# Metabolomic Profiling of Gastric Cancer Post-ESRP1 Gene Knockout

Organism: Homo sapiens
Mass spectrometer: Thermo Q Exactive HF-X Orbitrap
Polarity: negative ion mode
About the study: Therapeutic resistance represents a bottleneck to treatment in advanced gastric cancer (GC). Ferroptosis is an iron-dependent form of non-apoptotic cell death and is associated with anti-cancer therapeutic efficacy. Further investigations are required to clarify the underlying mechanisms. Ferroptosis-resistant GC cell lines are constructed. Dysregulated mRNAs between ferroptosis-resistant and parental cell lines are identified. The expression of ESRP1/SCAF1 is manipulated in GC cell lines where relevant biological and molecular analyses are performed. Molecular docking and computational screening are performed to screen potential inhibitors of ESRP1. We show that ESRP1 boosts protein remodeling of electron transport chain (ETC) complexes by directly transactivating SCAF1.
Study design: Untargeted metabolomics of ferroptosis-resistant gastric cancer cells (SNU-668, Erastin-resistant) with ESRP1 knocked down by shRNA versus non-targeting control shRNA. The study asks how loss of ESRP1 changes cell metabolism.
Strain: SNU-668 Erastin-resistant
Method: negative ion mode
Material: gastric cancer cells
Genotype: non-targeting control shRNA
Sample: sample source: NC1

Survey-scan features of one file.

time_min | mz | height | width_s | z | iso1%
5.60 | 111.0189 | 1.6e6 | 5 | - | -
5.60 | 92.9588 | 5.4e5 | 54 | - | -
5.60 | 121.9546 | 3.7e5 | 26 | - | -
5.60 | 298.9072 | 6.0e5 | 34 | - | -
5.60 | 297.9109 | 3.2e5 | 18 | - | -
5.60 | 251.8306 | 3.0e5 | 14 | - | -
5.61 | 321.2025 | 8.8e5 | 3 | - | -
5.61 | 170.8323 | 6.4e5 | 47 | - | -
5.61 | 256.9017 | 2.9e5 | 12 | - | -
5.62 | 240.0429 | 2.8e6 | 3 | 1 | 11
5.62 | 271.8884 | 3.3e6 | 40 | 1 | 24
5.62 | 171.8306 | 3.6e5 | 78 | - | -
5.62 | 182.8848 | 3.3e5 | 10 | - | -
5.63 | 282.9179 | 1.1e6 | 46 | 1 | 14
5.63 | 296.9100 | 9.4e5 | 28 | - | -
5.63 | 149.9523 | 4.3e5 | 78 | - | -
5.63 | 189.1125 | 4.2e5 | 3 | - | -
5.63 | 160.9818 | 3.6e5 | 25 | - | -
5.63 | 148.9142 | 3.4e5 | 26 | - | -
5.64 | 112.9845 | 3.6e6 | 3 | - | -
5.64 | 160.9752 | 2.7e6 | 147 | - | -
5.64 | 122.9509 | 1.1e6 | 104 | - | -
5.64 | 258.8927 | 5.8e5 | 44 | - | -
5.64 | 132.9801 | 3.9e5 | 16 | - | -
5.64 | 403.9287 | 3.6e5 | 23 | - | -
5.64 | 246.8664 | 3.5e6 | 51 | - | -
5.64 | 120.9537 | 2.2e6 | 3 | - | -
5.64 | 376.9098 | 8.7e5 | 33 | - | -
5.64 | 367.8820 | 4.3e5 | 24 | - | -
5.64 | 138.8890 | 3.3e5 | 34 | - | -
5.65 | 263.8568 | 4.7e5 | 27 | - | -
5.65 | 248.8637 | 9.3e5 | 39 | - | -
5.65 | 137.9440 | 9.3e5 | 31 | - | -
5.65 | 300.8306 | 4.0e5 | 22 | - | -
5.65 | 184.9339 | 4.0e5 | 18 | - | -
5.65 | 168.8492 | 2.8e5 | 20 | - | -
5.66 | 255.8989 | 2.4e6 | 60 | - | -
5.66 | 247.8671 | 8.2e5 | 32 | - | -
5.67 | 108.9008 | 1.6e6 | 2 | - | -
5.67 | 152.9434 | 1.2e6 | 88 | - | -
